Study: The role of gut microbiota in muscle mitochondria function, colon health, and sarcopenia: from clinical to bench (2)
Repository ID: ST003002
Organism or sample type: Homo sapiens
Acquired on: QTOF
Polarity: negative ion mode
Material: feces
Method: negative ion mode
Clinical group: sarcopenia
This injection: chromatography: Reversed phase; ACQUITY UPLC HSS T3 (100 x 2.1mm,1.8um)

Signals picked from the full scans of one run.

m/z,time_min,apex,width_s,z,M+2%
217.850,5.62,4.7e2,11,-,-
125.874,5.62,3.6e2,10,-,-
430.198,5.63,2.7e2,3,-,-
172.994,5.64,9.3e2,5,-,-
117.020,5.64,5.9e2,95,-,-
141.017,5.64,9.8e2,13,-,-
197.903,5.64,5.3e2,11,-,-
472.090,5.64,4.8e2,2,-,-
467.297,5.64,4.7e2,15,-,-
434.115,5.64,4.6e2,2,-,-
119.947,5.64,3.9e2,11,-,-
162.806,5.64,3.0e2,5,-,-
446.172,5.64,2.7e2,2,-,-
367.210,5.65,9.0e2,3,-,-
470.092,5.65,7.4e2,2,-,-
408.223,5.65,7.4e2,3,-,-
466.263,5.65,4.7e2,5,-,-
443.195,5.65,4.1e2,2,-,-
409.223,5.65,3.3e2,3,-,-
414.229,5.65,2.9e2,7,-,-
222.952,5.66,9.4e2,27,-,-
439.226,5.66,8.2e2,4,-,-
127.113,5.66,8.0e2,28,-,-
463.269,5.67,5.3e2,3,-,-
78.959,5.67,3.8e2,8,-,-
253.827,5.67,3.1e2,11,-,-
181.123,5.68,9.4e2,3,-,-
459.251,5.68,3.5e2,3,-,-
129.092,5.69,9.4e2,36,-,-
423.274,5.69,9.0e2,5,-,-
198.907,5.69,5.0e2,50,-,-
406.150,5.69,4.5e2,2,-,-
432.242,5.69,3.8e2,3,-,-
520.909,5.69,2.8e2,4,-,-
625.339,5.69,1.4e3,3,1,-
194.928,5.69,8.1e2,13,-,-
269.044,5.70,5.3e2,2,-,-
188.137,5.70,4.1e2,8,-,-
211.946,5.70,4.0e2,10,-,-
118.920,5.70,3.7e2,11,-,-
243.160,5.70,3.4e2,5,-,-
255.159,5.70,3.2e2,6,-,-
413.255,5.71,9.2e2,4,-,-
440.275,5.72,7.1e2,4,1,-
579.328,5.72,4.8e2,2,-,-
257.175,5.72,3.0e2,5,-,-
427.229,5.73,3.5e2,13,-,-
527.228,5.73,1.5e3,6,-,-
409.189,5.73,1.3e3,5,-,-
467.235,5.73,1.1e3,5,-,-
466.242,5.73,7.2e2,5,-,-
550.185,5.73,6.4e2,5,-,-
576.400,5.73,5.9e2,3,-,-
536.141,5.73,4.3e2,4,-,-
103.977,5.73,3.2e2,11,-,-
612.384,5.74,7.7e2,3,-,-
916.508,5.74,6.4e2,4,-,-
508.228,5.74,6.1e2,4,-,-
535.144,5.74,5.5e2,4,-,-
494.311,5.74,4.0e2,2,-,-
573.118,5.74,3.8e2,3,-,-
385.222,5.74,3.5e2,6,-,-
364.940,5.74,3.1e2,6,-,-
455.263,5.74,3.0e2,6,-,-
521.271,5.75,1.2e3,4,1,-
521.322,5.75,9.2e2,3,-,-
951.478,5.75,4.2e2,4,-,-
136.891,5.75,4.1e2,10,-,-
868.476,5.75,3.7e2,2,-,-
958.472,5.75,3.3e2,2,-,-
504.268,5.75,3.2e2,3,-,-
423.237,5.75,3.0e2,3,-,-
508.328,5.75,2.9e2,2,-,-
429.247,5.75,2.9e2,3,-,-
589.190,5.75,2.8e2,2,-,-
853.520,5.76,3.8e2,3,-,-
529.283,5.76,3.6e2,2,-,-
572.115,5.77,1.5e3,4,-,-
528.278,5.77,5.1e2,3,-,-
917.508,5.77,4.6e2,3,-,-
893.504,5.77,2.9e2,3,-,-
457.279,5.77,2.6e2,3,-,-
283.118,5.78,9.2e2,3,-,-
595.419,5.78,6.4e2,5,-,-
393.194,5.78,5.7e2,12,-,-
331.248,5.78,5.0e2,2,-,-
895.514,5.78,3.4e2,3,-,-
503.266,5.78,7.1e2,6,-,-
571.217,5.78,5.9e2,5,-,-
528.231,5.78,4.9e2,5,-,-
402.194,5.78,3.6e2,2,-,-
568.241,5.78,3.0e2,2,-,-
315.131,5.78,2.9e2,2,-,-
425.252,5.78,2.8e2,2,-,-
489.282,5.79,7.3e2,6,-,-
222.830,5.79,4.1e2,3,-,-
158.847,5.79,2.8e2,3,-,-
530.129,5.80,3.5e2,2,-,-
708.286,5.81,5.0e2,3,-,-
351.066,5.81,4.2e2,2,-,-
645.290,5.82,1.8e3,3,1,-
183.139,5.82,7.2e2,6,-,-
553.329,5.82,4.1e2,4,-,-
179.841,5.82,3.2e2,4,-,-
416.246,5.83,7.0e2,10,-,-
621.299,5.83,4.5e2,2,-,-
501.251,5.83,4.0e2,4,-,-
281.248,5.83,3.4e2,8,-,-
506.311,5.84,7.3e2,3,-,-
634.289,5.84,6.7e2,3,-,-
643.274,5.84,5.0e2,4,-,-
429.194,5.84,4.1e2,6,-,-
198.808,5.84,2.5e2,5,-,-
411.105,5.85,8.6e2,3,-,-
423.273,5.85,5.7e2,3,-,-
173.013,5.85,3.5e2,13,-,-
981.015,5.85,3.4e2,6,-,-
160.811,5.85,3.0e2,4,-,-
514.283,5.86,5.3e2,2,-,-
516.315,5.86,4.9e2,2,-,-
570.107,5.87,7.7e2,5,-,-
489.292,5.87,6.6e2,4,-,-
503.336,5.87,6.5e2,3,-,-
513.341,5.87,5.9e2,3,-,-
491.373,5.87,5.8e2,2,-,-
411.237,5.87,4.6e2,32,-,-
539.314,5.87,4.2e2,4,-,-
378.156,5.87,3.9e2,2,-,-
446.256,5.87,3.6e2,2,-,-
413.203,5.87,3.5e2,3,-,-
566.105,5.88,1.7e3,7,1,100
811.534,5.88,1.6e3,3,1,-
490.240,5.88,8.6e2,7,-,-
315.160,5.88,6.9e2,3,-,-
527.267,5.88,6.4e2,7,-,-
463.222,5.88,5.2e2,6,-,-
532.130,5.88,5.1e2,3,-,-
367.208,5.88,4.7e2,7,-,-
407.174,5.88,4.6e2,6,-,-
371.189,5.88,4.0e2,5,-,-
525.212,5.88,3.7e2,6,-,-
365.209,5.88,1.1e3,5,-,-
530.128,5.88,7.0e2,3,-,-
583.293,5.88,2.7e2,8,-,-
528.207,5.89,6.6e2,3,-,-
241.107,5.89,4.8e2,2,-,-
454.097,5.89,4.6e2,5,-,-
569.318,5.89,4.2e2,3,-,-
339.181,5.89,4.0e2,9,-,-
459.216,5.89,3.3e2,7,-,-
556.384,5.90,1.2e3,3,1,-
610.357,5.90,6.1e2,3,-,-
241.144,5.90,3.4e2,18,-,-
401.087,5.90,3.2e2,2,-,-
563.179,5.90,3.2e2,2,-,-
110.984,5.90,2.6e2,5,-,-
553.409,5.91,1.7e3,3,1,-
529.363,5.91,1.2e3,2,1,38
587.324,5.91,9.9e2,4,1,-
593.298,5.91,3.4e2,2,-,-
217.850,5.91,3.3e2,7,-,-
241.793,5.91,3.3e2,12,-,-
568.326,5.92,7.4e2,4,-,-
255.159,5.92,3.8e2,7,-,-
397.168,5.92,3.6e2,14,-,-
469.263,5.92,3.4e2,4,-,-
258.819,5.92,3.0e2,7,-,-
567.298,5.93,5.7e2,10,-,-
605.296,5.93,1.3e3,3,1,-
463.269,5.93,6.4e2,3,-,-
439.226,5.93,6.4e2,3,-,-
257.175,5.93,5.4e2,13,-,-
203.832,5.94,4.7e2,13,-,-
222.833,5.94,4.0e2,8,-,-
201.834,5.95,7.3e2,16,-,-
429.195,5.96,4.4e2,7,-,-
220.845,5.96,4.1e2,13,-,-
245.895,5.96,4.0e2,6,-,-
1008.534,5.97,1.6e3,3,1,-
502.277,5.97,1.4e3,3,2,-
1005.559,5.97,9.9e2,3,1,-
59.015,5.97,7.7e2,14,-,-
520.265,5.97,6.2e2,3,2,-
532.288,5.97,5.3e2,3,-,-
521.267,5.97,3.7e2,2,-,-
170.886,5.97,3.5e2,4,-,-
179.841,5.97,3.1e2,4,-,-
253.827,5.97,2.7e2,6,-,-
259.816,5.98,1.3e3,15,-,-
223.840,5.98,5.3e2,15,-,-
490.250,5.98,4.2e2,2,-,-
216.880,5.98,3.2e2,7,-,-
301.201,5.98,1.0e3,4,-,-
194.927,5.98,7.8e2,10,-,-
195.933,5.98,6.1e2,14,-,-
513.287,5.98,5.2e2,8,-,-
427.179,5.98,3.8e2,6,-,-
527.225,5.98,3.1e2,4,-,-
110.984,5.98,2.8e2,3,-,-
363.941,5.99,2.5e2,3,-,-
